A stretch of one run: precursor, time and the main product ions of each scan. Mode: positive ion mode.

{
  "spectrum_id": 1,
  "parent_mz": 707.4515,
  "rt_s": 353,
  "mz": [354.232,355.234,356.234,359.187,370.222,393.158,354.312,166.994,501.152,519.159],
  "abundance": [100,27,8,8,4,3,3,3,2,2]
}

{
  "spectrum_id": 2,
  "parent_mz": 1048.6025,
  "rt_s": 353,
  "mz": [359.185,393.161,375.147,501.148,381.170,711.346,308.960,695.379,360.191,148.989],
  "abundance": [100,31,26,25,24,23,21,20,19,16]
}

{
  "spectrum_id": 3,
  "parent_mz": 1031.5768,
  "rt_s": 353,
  "mz": [359.186,148.988,360.188,695.386,149.990,503.171,95.087,361.180,167.001,359.259],
  "abundance": [100,47,18,9,7,6,5,5,4,4]
}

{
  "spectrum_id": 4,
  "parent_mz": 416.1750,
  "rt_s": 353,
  "mz": [393.158,411.171,285.171,375.151,267.160,303.183,359.183,394.161,304.182,255.148],
  "abundance": [100,47,42,39,38,33,29,21,21,18]
}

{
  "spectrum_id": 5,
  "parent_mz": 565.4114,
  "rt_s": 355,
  "mz": [211.204,123.118,212.209,133.089,337.194,211.240,213.211,534.119,111.121,228.236],
  "abundance": [100,36,33,24,23,19,18,18,17,16]
}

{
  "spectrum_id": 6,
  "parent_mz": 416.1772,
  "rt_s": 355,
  "mz": [393.162,394.160,285.172,411.166,395.159,359.182,303.183,267.160,305.220,321.188],
  "abundance": [100,78,50,46,45,41,34,24,23,23]
}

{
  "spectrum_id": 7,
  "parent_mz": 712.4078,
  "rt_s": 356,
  "mz": [359.188,148.987,360.188,393.161,354.234,375.154,361.184,308.960,355.229,356.227],
  "abundance": [100,48,24,14,11,7,7,6,5,5]
}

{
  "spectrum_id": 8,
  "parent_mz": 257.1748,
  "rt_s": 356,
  "mz": [257.176,201.193,167.142,111.044,96.092,109.106,111.083,183.171,125.094,186.154],
  "abundance": [100,12,12,11,10,10,10,10,9,8]
}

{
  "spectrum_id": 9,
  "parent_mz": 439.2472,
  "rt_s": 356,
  "mz": [103.050,392.213,104.047,100.111,289.175,303.202,379.138,185.154,422.158,293.311],
  "abundance": [100,18,18,17,12,12,10,9,9,6]
}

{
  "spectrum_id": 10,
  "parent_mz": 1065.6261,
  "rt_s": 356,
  "mz": [359.185,728.367,501.150,695.383,375.153,381.166,360.188,393.160,733.334,361.177],
  "abundance": [100,27,25,23,19,17,16,15,15,14]
}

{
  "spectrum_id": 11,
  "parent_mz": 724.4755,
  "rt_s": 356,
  "mz": [354.229,355.237,359.187,390.237,305.910,327.277,383.163,557.122,211.206,144.041],
  "abundance": [100,69,57,40,36,35,35,35,32,31]
}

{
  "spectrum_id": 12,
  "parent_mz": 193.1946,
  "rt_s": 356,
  "mz": [137.140,109.065,81.071,97.006,175.094,193.198],
  "abundance": [100,78,77,71,62,51]
}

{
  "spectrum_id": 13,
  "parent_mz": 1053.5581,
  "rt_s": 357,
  "mz": [381.168,717.363,382.169,359.185,360.188,718.372,361.184,393.159,383.166,719.357],
  "abundance": [100,22,19,17,14,9,8,5,4,4]
}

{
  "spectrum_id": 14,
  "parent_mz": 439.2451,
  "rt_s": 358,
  "mz": [103.049,104.060,338.290,375.154,397.151,77.918,397.094,269.195,404.285,435.131],
  "abundance": [100,13,13,12,10,10,8,8,8,7]
}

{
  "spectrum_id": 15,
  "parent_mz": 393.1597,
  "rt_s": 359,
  "mz": [393.164,303.184,375.146,164.954,267.162,286.181,127.105,279.159,339.198,359.178],
  "abundance": [100,85,39,39,32,30,29,27,27,25]
}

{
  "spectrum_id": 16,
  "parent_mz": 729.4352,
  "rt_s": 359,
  "mz": [359.186,393.161,517.123,375.163,360.191,711.345,359.242,149.990,377.267,324.934],
  "abundance": [100,33,30,22,21,17,17,16,15,14]
}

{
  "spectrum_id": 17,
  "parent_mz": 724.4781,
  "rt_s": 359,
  "mz": [354.231,211.203,355.239,375.165,500.078,259.201,371.255,517.178,722.325,279.119],
  "abundance": [100,43,32,26,21,19,19,18,18,18]
}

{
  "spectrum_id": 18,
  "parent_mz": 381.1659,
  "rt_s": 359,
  "mz": [212.206,381.165,213.234,115.120,109.102,213.214,211.211,307.171,277.123,235.123],
  "abundance": [100,93,40,38,35,33,30,30,29,28]
}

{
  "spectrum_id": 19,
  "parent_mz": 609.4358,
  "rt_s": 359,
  "mz": [255.230,237.216,256.229,143.107,171.181,219.203,212.208,172.178,237.221,220.211],
  "abundance": [100,41,36,33,26,25,25,24,19,18]
}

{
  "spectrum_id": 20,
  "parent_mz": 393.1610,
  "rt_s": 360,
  "mz": [393.157,285.167,267.162,167.036,260.101,209.123,303.182,287.180,189.240,304.185],
  "abundance": [100,63,57,53,50,43,41,39,37,37]
}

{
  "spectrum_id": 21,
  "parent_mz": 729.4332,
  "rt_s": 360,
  "mz": [359.187,360.188,711.340,305.914,393.164,149.990,148.990,144.039,216.954,411.164],
  "abundance": [100,46,30,29,25,25,24,23,22,18]
}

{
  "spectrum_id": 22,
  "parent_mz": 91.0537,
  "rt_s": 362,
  "mz": [91.053,88.022,89.522],
  "abundance": [100,13,4]
}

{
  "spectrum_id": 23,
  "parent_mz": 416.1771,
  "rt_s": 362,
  "mz": [393.165,411.167,267.161,412.171,394.165,303.185,285.170,375.150,148.988,286.186],
  "abundance": [100,63,56,52,45,44,41,31,20,20]
}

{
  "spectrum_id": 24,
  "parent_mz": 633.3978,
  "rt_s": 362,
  "mz": [297.205,148.989,358.188,89.062,322.240,359.180,279.162,477.432,298.203,247.240],
  "abundance": [100,37,15,15,14,14,13,13,13,13]
}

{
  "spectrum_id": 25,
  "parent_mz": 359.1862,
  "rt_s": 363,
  "mz": [148.988,359.186,280.146,267.271,167.006,130.978,151.002,151.112,150.985,213.214],
  "abundance": [100,43,14,14,13,12,11,10,9,9]
}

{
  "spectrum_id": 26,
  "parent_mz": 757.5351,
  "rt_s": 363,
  "mz": [421.339,296.295,422.342,363.334,400.352,318.273,126.053,399.356,421.925,297.299],
  "abundance": [100,35,30,17,10,9,7,7,5,4]
}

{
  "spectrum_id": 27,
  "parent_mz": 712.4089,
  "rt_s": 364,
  "mz": [359.185,393.161,148.986,375.149,296.296,360.188,361.195,411.174,290.952,308.962],
  "abundance": [100,38,31,31,27,25,23,19,16,15]
}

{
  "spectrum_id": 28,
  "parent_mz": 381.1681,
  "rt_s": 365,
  "mz": [381.171,152.951,212.211,196.164,211.213,277.130],
  "abundance": [100,36,30,29,26,24]
}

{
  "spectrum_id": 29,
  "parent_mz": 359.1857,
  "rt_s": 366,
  "mz": [148.988,359.185,167.000,232.076,150.978,340.242,149.989,149.011,111.082,211.198],
  "abundance": [100,30,11,8,8,7,7,7,6,5]
}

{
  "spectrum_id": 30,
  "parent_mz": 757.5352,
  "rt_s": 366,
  "mz": [421.339,422.344,296.293,363.333,399.355,297.292,381.177,318.272,298.292,360.196],
  "abundance": [100,36,35,29,24,20,18,17,16,14]
}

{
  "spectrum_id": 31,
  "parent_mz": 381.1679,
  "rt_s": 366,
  "mz": [381.166,152.959,85.098,211.201,212.201,255.228,95.083,341.240,320.287],
  "abundance": [100,21,18,17,14,13,13,11,7]
}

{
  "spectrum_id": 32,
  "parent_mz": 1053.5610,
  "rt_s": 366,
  "mz": [381.167,382.171,717.359,718.363,360.187,383.169,361.192,359.185,719.355,505.146],
  "abundance": [100,33,23,15,14,12,12,11,9,9]
}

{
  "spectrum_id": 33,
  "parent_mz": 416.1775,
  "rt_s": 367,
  "mz": [393.162,375.148,267.159,285.173,303.183,411.172,412.177,91.914,394.171,148.988],
  "abundance": [100,66,65,57,33,33,28,28,26,22]
}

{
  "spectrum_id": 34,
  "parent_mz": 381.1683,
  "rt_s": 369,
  "mz": [381.167,255.232,211.201,211.242,109.100,345.196,321.121,362.207,379.158,212.208],
  "abundance": [100,20,15,15,13,12,9,9,8,8]
}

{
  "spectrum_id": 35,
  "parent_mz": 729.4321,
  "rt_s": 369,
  "mz": [359.187,360.184,375.154,711.349,148.989,267.162,443.193,695.378,393.159,285.174],
  "abundance": [100,39,35,33,31,29,28,28,28,25]
}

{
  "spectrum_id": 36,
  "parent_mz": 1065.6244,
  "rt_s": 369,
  "mz": [695.379,359.186,381.168,728.368,733.332,375.150,360.186,393.164,729.367,713.347],
  "abundance": [100,98,90,53,52,50,46,44,44,40]
}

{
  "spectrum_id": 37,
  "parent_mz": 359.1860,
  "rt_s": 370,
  "mz": [148.988,359.185,166.998,150.987,163.073,150.001,148.908,168.001,249.914,166.965],
  "abundance": [100,37,14,12,10,8,6,6,5,5]
}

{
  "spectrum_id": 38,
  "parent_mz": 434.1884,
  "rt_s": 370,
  "mz": [393.161,303.183,267.160,395.159,411.173,190.988,394.167,394.267,285.170,375.157],
  "abundance": [100,77,58,58,49,45,45,45,43,43]
}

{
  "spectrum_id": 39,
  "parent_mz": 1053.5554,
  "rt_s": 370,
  "mz": [381.168,382.169,719.379,383.164,148.985,594.693,597.707,380.777,351.090,501.159],
  "abundance": [100,31,17,14,10,9,9,8,7,7]
}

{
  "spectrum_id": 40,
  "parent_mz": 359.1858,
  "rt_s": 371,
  "mz": [148.989,359.185,166.998,105.034,169.005,150.984,311.184,225.117,211.201,302.157],
  "abundance": [100,32,9,7,6,5,5,5,5,5]
}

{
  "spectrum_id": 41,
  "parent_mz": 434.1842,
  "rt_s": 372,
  "mz": [393.160,285.180,412.169,391.158,394.171,375.149,355.222,431.142,322.204,409.148],
  "abundance": [100,53,39,36,36,35,28,28,27,26]
}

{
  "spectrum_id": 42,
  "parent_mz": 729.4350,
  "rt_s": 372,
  "mz": [359.185,148.989,411.173,393.165,711.340,381.170,285.174,360.190,308.962,375.160],
  "abundance": [100,33,30,28,24,24,21,21,17,17]
}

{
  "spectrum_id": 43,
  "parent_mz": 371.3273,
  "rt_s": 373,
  "mz": [268.264,269.263,268.302,81.066,371.330,253.149,268.761,267.027,268.198,269.055],
  "abundance": [100,71,47,31,28,21,21,15,15,7]
}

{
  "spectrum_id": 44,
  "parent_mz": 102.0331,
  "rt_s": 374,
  "mz": [88.022,79.019,97.027,88.069],
  "abundance": [100,63,18,6]
}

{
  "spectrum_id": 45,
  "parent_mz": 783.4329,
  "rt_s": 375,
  "mz": [403.212,193.014,425.194,404.214,447.359,255.230,365.020,194.014,398.257,405.212],
  "abundance": [100,56,21,20,18,16,12,10,10,8]
}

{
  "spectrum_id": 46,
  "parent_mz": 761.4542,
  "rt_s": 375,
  "mz": [381.231,211.208,425.198,255.231,193.016,212.208,426.200,423.168,95.089,257.239],
  "abundance": [100,90,53,52,24,21,20,18,18,18]
}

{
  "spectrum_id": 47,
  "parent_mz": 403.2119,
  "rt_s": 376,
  "mz": [193.015,403.212,194.009,298.298,255.234,175.010,251.088,193.060,267.167,195.017],
  "abundance": [100,79,10,9,9,6,6,5,5,5]
}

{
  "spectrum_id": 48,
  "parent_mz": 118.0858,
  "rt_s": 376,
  "mz": [118.087,107.517],
  "abundance": [100,24]
}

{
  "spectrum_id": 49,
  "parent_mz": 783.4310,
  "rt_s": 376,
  "mz": [403.213,193.012,425.193,447.353,255.235,404.207,448.354,403.294,465.738,399.266],
  "abundance": [100,77,61,38,31,27,26,25,22,20]
}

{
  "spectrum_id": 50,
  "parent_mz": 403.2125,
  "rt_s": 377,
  "mz": [193.014,403.214,255.237,373.181,297.078,194.031,298.298,196.913,219.094,385.166],
  "abundance": [100,78,61,22,21,20,20,18,18,16]
}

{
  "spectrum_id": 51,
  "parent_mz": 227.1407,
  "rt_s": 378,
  "mz": [227.141,97.101,177.952,177.091,90.977,217.139,207.056,99.119,169.044,143.958],
  "abundance": [100,14,13,12,12,11,11,11,11,10]
}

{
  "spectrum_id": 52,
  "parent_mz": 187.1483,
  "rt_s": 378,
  "mz": [187.147,165.092,131.084,175.033,155.967,162.006,171.113,126.032],
  "abundance": [100,17,13,13,12,12,12,10]
}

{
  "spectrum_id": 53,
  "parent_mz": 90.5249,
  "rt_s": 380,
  "mz": [88.024,79.019,81.520,90.525],
  "abundance": [100,53,38,38]
}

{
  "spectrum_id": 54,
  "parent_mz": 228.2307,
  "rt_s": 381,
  "mz": [228.232,224.909,118.059,97.063,200.202,169.060,146.009,151.038,224.969,211.092],
  "abundance": [100,18,15,13,12,10,9,9,8,8]
}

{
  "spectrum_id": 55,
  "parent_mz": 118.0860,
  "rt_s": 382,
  "mz": [118.087,118.026,117.097],
  "abundance": [100,12,10]
}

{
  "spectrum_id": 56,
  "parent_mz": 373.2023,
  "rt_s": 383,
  "mz": [148.987,373.203,268.263,269.271,150.986,93.072,149.992,166.993,333.130,175.144],
  "abundance": [100,47,41,25,19,17,17,16,15,14]
}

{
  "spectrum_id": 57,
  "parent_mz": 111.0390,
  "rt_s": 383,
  "mz": [87.003,88.003,87.018,98.889],
  "abundance": [100,74,36,35]
}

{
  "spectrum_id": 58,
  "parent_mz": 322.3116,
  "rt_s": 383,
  "mz": [322.314,177.057,274.904,247.247,105.032,304.255,160.109,222.228,81.064],
  "abundance": [100,58,55,52,41,41,35,22,10]
}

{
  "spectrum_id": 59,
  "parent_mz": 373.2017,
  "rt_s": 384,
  "mz": [148.988,373.206,268.262,371.335,217.174,269.268,149.995,268.295,149.059,313.176],
  "abundance": [100,60,33,24,22,22,20,18,18,17]
}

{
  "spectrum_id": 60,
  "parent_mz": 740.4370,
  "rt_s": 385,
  "mz": [148.987,373.201,387.213,374.202,388.223,389.221,375.207,150.984,390.232,239.152],
  "abundance": [100,89,79,32,24,17,15,15,11,9]
}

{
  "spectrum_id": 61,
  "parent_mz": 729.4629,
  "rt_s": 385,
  "mz": [239.238,240.240,347.225,365.235,95.086,123.117,109.101,137.132,348.229,221.227],
  "abundance": [100,21,12,7,7,4,4,3,3,3]
}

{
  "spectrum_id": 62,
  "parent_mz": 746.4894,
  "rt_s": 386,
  "mz": [382.262,383.264,387.217,148.987,239.234,144.030,240.239,382.336,384.260,385.718],
  "abundance": [100,21,16,11,9,7,5,4,4,4]
}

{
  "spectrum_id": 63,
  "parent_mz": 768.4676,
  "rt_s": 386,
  "mz": [387.217,148.987,421.193,388.218,403.182,384.262,149.991,389.215,529.174,404.187],
  "abundance": [100,57,31,22,15,13,13,10,10,9]
}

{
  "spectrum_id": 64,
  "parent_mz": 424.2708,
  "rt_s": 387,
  "mz": [322.311,95.085,112.075,159.043,240.238,209.132,317.192,324.324,137.128,233.079],
  "abundance": [100,20,19,18,17,17,17,17,15,14]
}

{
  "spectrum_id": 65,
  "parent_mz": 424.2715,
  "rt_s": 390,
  "mz": [239.234,194.122,322.311,89.060,295.220,331.212,95.083,245.736,422.188,219.197],
  "abundance": [100,69,69,61,46,46,44,43,42,41]
}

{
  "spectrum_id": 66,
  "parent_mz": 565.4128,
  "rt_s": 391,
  "mz": [239.237,183.174,240.240,95.085,109.101,347.225,123.117,184.177,221.226,137.132],
  "abundance": [100,26,21,11,10,5,5,4,3,3]
}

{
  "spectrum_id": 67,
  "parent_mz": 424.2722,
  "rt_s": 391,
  "mz": [322.310,335.244,239.238,323.315,173.116,333.256,329.247,250.090,313.200,216.144],
  "abundance": [100,24,22,22,21,20,19,19,18,18]
}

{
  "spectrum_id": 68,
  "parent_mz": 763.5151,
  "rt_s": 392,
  "mz": [382.262,383.263,387.214,239.237,148.986,421.188,403.184,109.100,529.184,144.034],
  "abundance": [100,29,14,13,11,7,7,6,5,4]
}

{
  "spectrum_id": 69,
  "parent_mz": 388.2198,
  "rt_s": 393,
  "mz": [148.987,149.989,225.042,167.056,388.221,166.998,223.060,199.173,129.110,296.927],
  "abundance": [100,16,11,11,11,10,8,8,7,7]
}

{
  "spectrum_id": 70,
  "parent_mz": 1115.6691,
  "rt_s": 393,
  "mz": [387.217,148.987,388.222,389.217,751.445,150.985,752.449,531.201,239.235,390.224],
  "abundance": [100,32,20,10,9,6,4,3,3,3]
}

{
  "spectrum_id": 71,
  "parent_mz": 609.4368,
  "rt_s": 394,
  "mz": [245.210,183.176,239.237,246.217,109.098,165.162,183.198,95.085,255.237,184.184],
  "abundance": [100,70,28,21,11,11,11,10,10,9]
}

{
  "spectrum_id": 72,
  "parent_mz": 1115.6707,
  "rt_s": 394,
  "mz": [387.217,148.986,388.220,751.438,389.214,387.276,390.226,752.444,274.969,382.262],
  "abundance": [100,30,27,6,6,6,5,4,4,3]
}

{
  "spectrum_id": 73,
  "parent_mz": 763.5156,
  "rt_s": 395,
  "mz": [382.262,383.262,387.218,239.237,421.193,313.203,439.205,403.185,384.260,382.314],
  "abundance": [100,17,15,13,12,9,8,8,7,5]
}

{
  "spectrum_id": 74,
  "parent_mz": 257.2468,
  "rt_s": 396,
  "mz": [257.244,103.074,131.115,215.204,103.089,163.146,117.086,187.167,111.077,173.158],
  "abundance": [100,14,10,9,9,9,9,9,8,8]
}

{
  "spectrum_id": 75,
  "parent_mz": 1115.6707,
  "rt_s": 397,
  "mz": [387.218,388.219,148.988,389.215,751.440,752.425,753.456,390.215,276.966,292.991],
  "abundance": [100,30,28,7,6,6,6,6,6,6]
}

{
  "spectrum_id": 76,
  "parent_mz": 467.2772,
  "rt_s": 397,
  "mz": [103.050,100.053,141.053,317.199,279.218,199.106,425.170,423.143,188.030,426.175],
  "abundance": [100,23,17,17,12,12,9,8,8,7]
}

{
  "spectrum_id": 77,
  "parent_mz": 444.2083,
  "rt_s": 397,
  "mz": [421.193,331.215,313.204,403.185,295.195,423.215,422.193,314.213,439.196,332.231],
  "abundance": [100,89,63,43,33,28,28,27,24,17]
}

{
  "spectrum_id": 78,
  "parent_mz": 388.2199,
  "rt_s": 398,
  "mz": [148.988,388.221,150.981,199.172,81.071,149.018,149.988,130.990,167.001,151.168],
  "abundance": [100,15,14,7,6,6,5,5,5,4]
}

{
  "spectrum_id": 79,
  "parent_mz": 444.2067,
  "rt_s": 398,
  "mz": [421.193,331.214,403.181,313.204,422.193,295.194,439.199,404.190,423.195,297.225],
  "abundance": [100,56,44,36,32,25,23,22,22,21]
}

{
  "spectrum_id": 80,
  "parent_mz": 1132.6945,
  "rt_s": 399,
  "mz": [387.217,409.198,388.220,751.441,767.413,421.190,529.180,422.191,439.202,530.187],
  "abundance": [100,30,16,16,14,14,9,8,8,7]
}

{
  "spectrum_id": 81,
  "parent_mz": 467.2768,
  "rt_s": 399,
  "mz": [103.051,103.070,295.190,242.264,332.221,315.234,85.995,104.044,448.216,101.074],
  "abundance": [100,29,23,23,23,22,20,19,18,17]
}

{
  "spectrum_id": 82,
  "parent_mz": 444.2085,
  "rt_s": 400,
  "mz": [421.191,403.179,313.202,331.218,295.195,422.188,314.206,438.776,295.255,146.945],
  "abundance": [100,62,47,37,29,27,26,18,17,17]
}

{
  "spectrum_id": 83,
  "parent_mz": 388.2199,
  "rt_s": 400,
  "mz": [148.987,388.215,168.995,150.979,199.171,312.269,245.222,372.195,167.004,148.109],
  "abundance": [100,16,13,10,10,9,9,8,8,8]
}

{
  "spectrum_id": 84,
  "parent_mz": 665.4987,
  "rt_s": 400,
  "mz": [283.261,489.963,283.296,251.056,247.237,265.251,376.345,284.266,409.192,266.254],
  "abundance": [100,44,37,30,26,26,25,24,20,20]
}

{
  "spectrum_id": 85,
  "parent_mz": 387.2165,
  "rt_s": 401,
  "mz": [148.987,387.213,265.023,166.996,239.235,199.165,385.306,263.230,150.000,329.265],
  "abundance": [100,31,12,10,10,9,9,9,8,8]
}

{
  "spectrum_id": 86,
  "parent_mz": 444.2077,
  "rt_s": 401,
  "mz": [421.191,439.206,313.204,403.184,331.217,295.190,295.279,423.190,387.215,333.259],
  "abundance": [100,45,38,37,32,28,28,23,22,22]
}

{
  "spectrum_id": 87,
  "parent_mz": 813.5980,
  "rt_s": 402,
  "mz": [449.367,450.374,324.326,346.305,391.367,148.988,427.392,325.327,387.216,170.092],
  "abundance": [100,26,17,15,12,11,11,9,9,7]
}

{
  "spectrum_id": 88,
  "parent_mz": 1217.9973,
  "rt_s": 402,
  "mz": [324.325,427.388,853.770,325.329,428.385,852.562,854.778,398.049,853.911,854.759],
  "abundance": [100,70,65,47,29,25,16,14,12,11]
}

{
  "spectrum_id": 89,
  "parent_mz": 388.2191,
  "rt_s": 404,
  "mz": [148.987,388.217,200.171,199.171,149.995,385.111,272.227,107.077,149.179,166.998],
  "abundance": [100,13,6,6,6,6,5,5,4,4]
}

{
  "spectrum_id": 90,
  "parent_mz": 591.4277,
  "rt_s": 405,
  "mz": [239.239,209.189,227.204,240.240,191.180,210.193,228.206,227.160,319.239,109.103],
  "abundance": [100,62,39,25,24,23,17,16,12,11]
}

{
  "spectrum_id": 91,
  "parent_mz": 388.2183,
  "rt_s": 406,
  "mz": [148.988,149.994,199.179,388.219,85.061,143.898,95.082,150.993,166.997,271.228],
  "abundance": [100,13,12,10,9,7,7,6,6,6]
}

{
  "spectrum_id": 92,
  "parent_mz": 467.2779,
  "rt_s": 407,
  "mz": [103.049,207.130,93.069,195.124,283.179,313.197,114.090,283.269,331.213,421.701],
  "abundance": [100,24,24,24,21,21,21,21,19,18]
}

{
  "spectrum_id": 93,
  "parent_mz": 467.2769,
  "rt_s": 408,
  "mz": [103.049,104.047,313.204,177.115,283.277,329.698,284.183,422.191,133.082,88.011],
  "abundance": [100,30,29,25,25,25,23,22,21,21]
}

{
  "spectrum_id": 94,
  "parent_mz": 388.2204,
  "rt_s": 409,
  "mz": [148.988,199.167,388.220,150.993,342.160,366.156,149.990,177.112,285.133,377.781],
  "abundance": [100,12,9,8,7,7,6,6,6,6]
}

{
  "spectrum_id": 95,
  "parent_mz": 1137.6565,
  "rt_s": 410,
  "mz": [409.199,410.202,773.428,387.218,774.428,388.219,411.199,753.437,752.454,389.210],
  "abundance": [100,33,25,21,15,13,9,8,8,7]
}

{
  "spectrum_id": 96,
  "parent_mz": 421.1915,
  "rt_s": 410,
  "mz": [331.220,421.195,313.206,403.182,295.199,232.076,296.187,279.146,350.223,368.221],
  "abundance": [100,54,48,48,34,27,26,24,23,22]
}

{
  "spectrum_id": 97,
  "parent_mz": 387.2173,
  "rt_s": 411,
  "mz": [148.988,387.216,149.989,111.084,116.095,236.170,344.702,353.714,166.054,385.296],
  "abundance": [100,40,12,7,6,6,5,5,5,5]
}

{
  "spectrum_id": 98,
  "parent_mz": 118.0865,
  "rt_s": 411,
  "mz": [118.086,115.056],
  "abundance": [100,14]
}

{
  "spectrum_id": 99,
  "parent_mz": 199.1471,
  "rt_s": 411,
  "mz": [199.147,129.068,163.149,169.080,146.069,183.147,176.980,141.065],
  "abundance": [100,82,59,51,42,42,29,21]
}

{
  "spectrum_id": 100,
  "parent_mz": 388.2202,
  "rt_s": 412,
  "mz": [148.987,199.168,388.215,108.085,374.792,254.248,149.993,116.041,166.996,333.159],
  "abundance": [100,22,9,9,9,8,8,7,7,7]
}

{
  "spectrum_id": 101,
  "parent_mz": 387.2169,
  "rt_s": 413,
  "mz": [148.987,387.218,239.238,149.991,181.084,76.101,385.281,276.164,109.098,299.895],
  "abundance": [100,29,8,7,6,6,5,5,5,5]
}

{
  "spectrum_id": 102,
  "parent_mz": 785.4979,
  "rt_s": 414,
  "mz": [387.217,148.990,388.217,409.202,767.407,529.176,422.187,385.264,123.114,283.122],
  "abundance": [100,40,25,24,23,23,22,18,17,16]
}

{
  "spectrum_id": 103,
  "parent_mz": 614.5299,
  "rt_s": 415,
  "mz": [299.260,300.264,281.250,319.226,263.240,291.116,185.157,299.131,505.057,317.280],
  "abundance": [100,53,26,25,23,20,18,18,17,17]
}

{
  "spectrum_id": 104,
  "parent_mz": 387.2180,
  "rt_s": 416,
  "mz": [148.987,387.217,385.292,150.981,324.321,192.241,169.008,149.992,370.135,385.240],
  "abundance": [100,35,25,8,7,6,5,4,4,4]
}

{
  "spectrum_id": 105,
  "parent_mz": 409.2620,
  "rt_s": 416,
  "mz": [283.263,239.240,240.240,83.091,85.103,109.100,110.108,141.159,125.130,97.099],
  "abundance": [100,57,33,15,15,15,15,15,15,14]
}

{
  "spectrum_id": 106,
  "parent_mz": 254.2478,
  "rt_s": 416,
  "mz": [254.246,107.087,230.118,227.921,200.199,236.760,123.114,175.210,144.137],
  "abundance": [100,18,16,13,11,11,6,5,4]
}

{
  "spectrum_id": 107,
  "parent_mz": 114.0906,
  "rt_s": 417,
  "mz": [114.090,94.043],
  "abundance": [100,19]
}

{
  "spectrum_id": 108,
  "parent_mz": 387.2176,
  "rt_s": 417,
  "mz": [148.987,387.218,166.994,385.292,150.981,324.324,149.939,385.236,181.047,144.032],
  "abundance": [100,68,16,13,11,10,9,8,7,6]
}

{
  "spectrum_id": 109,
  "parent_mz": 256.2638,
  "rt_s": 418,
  "mz": [256.264,200.204,97.065,117.099,121.095,236.938,178.977,202.207],
  "abundance": [100,42,21,14,13,10,8,6]
}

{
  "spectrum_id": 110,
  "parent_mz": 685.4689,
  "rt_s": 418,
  "mz": [321.238,322.243,347.190,423.184,279.255,444.206,111.115,387.292,321.007,366.198],
  "abundance": [100,61,20,17,17,16,15,15,14,14]
}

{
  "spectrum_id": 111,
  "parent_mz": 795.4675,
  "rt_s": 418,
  "mz": [431.242,193.013,409.197,432.250,283.264,410.202,433.242,192.939,592.247,687.648],
  "abundance": [100,54,53,35,31,25,24,16,14,13]
}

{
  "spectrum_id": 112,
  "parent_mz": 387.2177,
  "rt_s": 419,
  "mz": [148.988,387.217,385.390,325.329,171.142,324.367,366.145,326.325,324.328,335.139],
  "abundance": [100,30,22,18,17,14,14,14,12,11]
}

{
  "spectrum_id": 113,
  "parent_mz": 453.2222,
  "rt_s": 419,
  "mz": [453.227,350.344,329.186,351.340,140.070,251.094,451.318,429.189,239.137,313.222],
  "abundance": [100,21,7,7,7,7,7,6,6,6]
}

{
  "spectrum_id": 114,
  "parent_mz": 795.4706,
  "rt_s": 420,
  "mz": [193.013,431.244,410.206,247.206,411.190,411.262,433.253,174.994,414.227,453.236],
  "abundance": [100,95,24,20,18,17,16,15,15,14]
}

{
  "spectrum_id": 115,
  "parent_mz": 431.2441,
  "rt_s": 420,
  "mz": [193.014,431.245,283.262,195.010,429.242,326.336,194.021,325.332,264.099,414.264],
  "abundance": [100,96,11,10,8,8,8,6,5,5]
}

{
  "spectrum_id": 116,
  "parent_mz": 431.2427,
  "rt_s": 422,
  "mz": [193.013,431.242,194.016,283.257,195.011,159.011,150.131,248.261,121.102,340.312],
  "abundance": [100,56,22,16,15,10,10,9,8,8]
}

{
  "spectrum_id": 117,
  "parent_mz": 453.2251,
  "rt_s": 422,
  "mz": [453.229,177.112,196.111,313.057,89.073,140.068,326.210,257.227,434.307,411.194],
  "abundance": [100,15,14,12,12,12,11,11,11,11]
}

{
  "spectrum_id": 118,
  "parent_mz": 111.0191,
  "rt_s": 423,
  "mz": [99.009,87.003,106.877],
  "abundance": [100,47,7]
}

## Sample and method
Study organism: Homo sapiens
Acquired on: maXis
Material: personal beauty product
Method: UPLC-Q-TOF maXis positive mode
Project: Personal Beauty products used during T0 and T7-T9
